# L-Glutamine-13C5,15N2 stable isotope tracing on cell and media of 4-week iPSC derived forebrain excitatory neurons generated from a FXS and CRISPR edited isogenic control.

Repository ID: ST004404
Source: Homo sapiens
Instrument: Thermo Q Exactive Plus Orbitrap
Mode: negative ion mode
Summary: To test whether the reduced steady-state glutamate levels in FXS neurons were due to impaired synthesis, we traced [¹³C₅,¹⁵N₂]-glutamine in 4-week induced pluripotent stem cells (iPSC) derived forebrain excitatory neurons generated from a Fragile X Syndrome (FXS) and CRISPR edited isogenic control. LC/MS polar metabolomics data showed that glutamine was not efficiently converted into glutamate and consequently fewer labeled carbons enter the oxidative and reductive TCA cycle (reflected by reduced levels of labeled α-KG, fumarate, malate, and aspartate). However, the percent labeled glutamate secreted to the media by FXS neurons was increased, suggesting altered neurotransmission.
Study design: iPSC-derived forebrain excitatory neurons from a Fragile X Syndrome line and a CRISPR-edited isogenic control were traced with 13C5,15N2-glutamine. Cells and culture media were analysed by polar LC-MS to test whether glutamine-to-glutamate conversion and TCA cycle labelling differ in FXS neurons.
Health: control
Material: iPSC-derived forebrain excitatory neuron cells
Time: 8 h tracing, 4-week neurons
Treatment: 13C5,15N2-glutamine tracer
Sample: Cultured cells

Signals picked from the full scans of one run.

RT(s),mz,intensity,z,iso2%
425,136.051,1.3e6,1,-
425,122.035,1.2e6,-,-
428,164.038,1.5e6,-,-
432,323.079,8.8e5,-,-
435,279.053,3.9e6,1,2
435,278.057,9.1e5,-,-
436,135.029,6.8e7,1,1
436,165.040,8.0e6,1,-
436,162.838,8.6e5,-,-
437,253.087,2.2e6,1,-
438,239.004,1.9e6,1,3
438,311.046,1.1e6,1,40
438,160.841,8.1e5,-,-
441,326.092,1.7e7,1,4
441,206.049,1.6e6,1,-
441,286.912,1.1e6,-,-
442,208.934,3.2e6,-,-
442,190.072,3.1e6,1,-
442,118.050,2.6e6,-,-
442,285.046,2.4e6,1,3
442,92.927,1.6e6,-,-
442,210.931,1.3e6,-,-
442,232.925,1.2e6,-,-
442,94.924,1.1e6,-,-
442,130.888,8.9e5,-,-
442,128.891,8.3e5,-,-
444,217.048,1.9e7,1,35
444,132.056,5.5e6,-,-
444,83.024,3.4e6,-,-
444,96.969,2.8e6,-,-
444,98.966,1.1e6,-,-
444,207.068,8.5e5,-,-
444,318.096,2.8e6,1,34
445,129.018,1.3e7,1,1
445,181.071,3.7e6,1,-
445,142.050,8.6e5,-,-
446,191.019,4.8e6,1,-
448,338.063,9.0e5,1,40
448,197.807,8.7e5,-,-
450,472.131,1.5e6,1,3
452,561.216,5.9e6,1,5
452,583.198,1.4e6,1,5
452,130.050,8.2e5,-,-
452,379.069,8.1e5,1,-
452,569.202,1.5e6,1,-
454,106.040,2.3e7,-,-
454,118.040,2.8e6,-,-
454,218.067,7.8e5,-,-
455,160.061,1.9e7,1,-
455,236.078,3.4e6,1,-
455,236.114,2.8e6,1,3
455,250.093,1.9e6,-,-
455,128.034,1.2e6,-,-
455,116.034,1.1e6,-,-
455,280.104,8.1e7,1,2
455,468.154,4.8e6,1,3
456,101.023,5.1e6,-,-
456,467.157,1.2e6,-,-
458,215.032,5.3e7,1,34
458,87.007,2.0e6,-,-
459,132.056,4.8e6,-,-
459,91.029,3.9e6,1,-
459,131.035,3.5e6,1,-
459,130.040,2.7e6,-,-
459,136.051,2.3e6,-,-
459,120.056,2.2e6,-,-
459,105.045,1.9e6,-,-
461,89.023,1.0e7,-,-
461,355.119,7.5e6,1,5
462,101.023,6.7e6,-,-
462,74.023,2.1e6,-,-
462,114.055,1.8e6,-,-
462,128.034,8.9e5,-,-
463,298.115,1.8e7,1,3
463,119.034,2.7e6,-,-
463,373.129,9.5e5,1,-
465,118.050,4.3e7,1,-
465,193.065,1.6e7,1,5
465,211.076,1.8e6,-,-
465,352.094,9.4e5,-,-
466,165.040,2.5e7,1,1
467,353.090,3.6e6,1,3
468,94.979,6.4e6,-,-
468,91.029,3.1e6,-,-
468,131.035,2.5e6,-,-
471,367.106,5.4e7,1,3
471,366.109,1.4e7,-,-
471,116.071,2.9e6,-,-
471,220.101,2.9e6,1,4
471,546.173,1.7e6,-,-
471,283.030,8.9e5,-,-
471,325.185,8.4e5,-,-
471,224.094,8.4e6,1,2
471,237.091,2.2e6,1,-
472,547.170,7.1e6,1,5
473,154.061,1.5e7,1,1
475,89.023,1.3e7,-,-
475,101.023,8.4e6,-,-
475,282.066,2.0e6,1,-
475,311.169,9.2e5,-,-
475,502.176,7.6e6,-,-
475,295.043,1.5e6,1,12
476,161.045,1.6e7,1,-
476,107.035,8.0e6,-,-
476,120.056,2.0e6,1,-
476,88.039,1.2e6,-,-
478,71.012,1.1e7,1,-
478,143.034,3.7e6,1,-
478,75.007,1.5e6,-,-
478,180.059,1.0e6,-,-
478,99.008,1.0e6,-,-
478,87.039,8.2e5,-,-
479,106.040,3.2e7,-,-
479,89.023,1.5e7,-,-
479,107.035,1.2e7,1,-
479,132.056,6.2e6,1,-
479,91.029,4.4e6,-,-
479,131.035,3.4e6,-,-
479,121.051,3.0e6,-,-
479,110.035,1.3e6,-,-
479,72.992,1.1e6,-,-
479,187.072,9.4e5,-,-
479,281.028,2.6e6,1,10
479,308.112,1.6e6,1,-
480,314.126,3.3e8,1,2
480,194.083,7.4e7,1,1
480,113.023,1.9e7,1,-
480,179.055,1.4e7,-,-
480,181.084,1.2e7,1,-
480,101.023,9.8e6,1,-
480,269.133,7.6e6,1,2
480,313.123,6.8e6,-,-
480,85.028,4.7e6,-,-
480,119.034,3.9e6,-,-
480,307.115,3.9e6,-,-
480,87.007,3.2e6,-,-
480,149.089,2.5e6,-,-
480,316.115,2.5e6,-,-
480,193.079,2.0e6,-,-
480,651.242,1.6e6,-,-
480,95.013,1.2e6,-,-
480,312.133,9.2e5,-,-
480,78.531,8.3e5,-,-
481,503.179,1.1e6,1,-
481,628.258,9.5e5,-,-
481,346.056,8.3e5,-,-
482,195.050,1.4e7,1,-
482,629.259,1.2e7,1,4
482,94.979,6.1e6,-,-
482,313.129,5.3e6,-,-
482,637.245,3.1e6,1,3
482,501.179,2.1e6,-,-
482,359.120,1.8e6,-,-
482,193.086,1.7e6,1,98
482,176.059,1.4e6,-,-
482,125.023,1.4e6,-,-
482,136.064,1.3e6,-,-
482,173.089,8.9e5,-,-
482,636.248,1.0e6,-,-
483,134.061,4.5e6,-,-
483,83.013,1.2e6,-,-
485,106.040,3.1e7,1,1
485,107.035,1.4e7,-,-
485,145.051,7.1e6,1,7
485,131.035,4.8e6,-,-
485,83.024,4.7e6,-,-
485,148.051,3.6e6,-,-
485,118.040,3.4e6,1,-
485,157.051,3.1e6,-,-
485,163.062,2.8e6,-,-
485,171.067,2.8e6,-,-
485,136.051,2.6e6,-,-
485,133.051,2.5e6,-,-
485,159.067,2.3e6,-,-
485,175.062,2.2e6,-,-
485,186.078,2.0e6,-,-
485,90.008,2.0e6,-,-
485,147.067,2.0e6,-,-
485,162.066,1.8e6,-,-
485,172.062,1.6e6,-,-
485,189.078,1.6e6,-,-
485,187.062,1.5e6,-,-
485,93.008,1.4e6,-,-
485,160.051,1.4e6,-,-
485,177.077,1.4e6,-,-
485,202.073,1.4e6,-,-
485,198.078,1.3e6,-,-
485,144.056,1.3e6,-,-
485,146.071,1.3e6,-,-
485,173.046,1.3e6,-,-
485,146.035,1.3e6,-,-
485,149.046,1.3e6,-,-
485,216.089,1.2e6,-,-
485,119.024,1.2e6,-,-
485,116.024,1.1e6,-,-
485,137.035,1.0e6,-,-
485,270.066,1.0e6,-,-
485,213.089,1.0e6,-,-
485,210.078,1.0e6,-,-
485,184.062,1.0e6,-,-
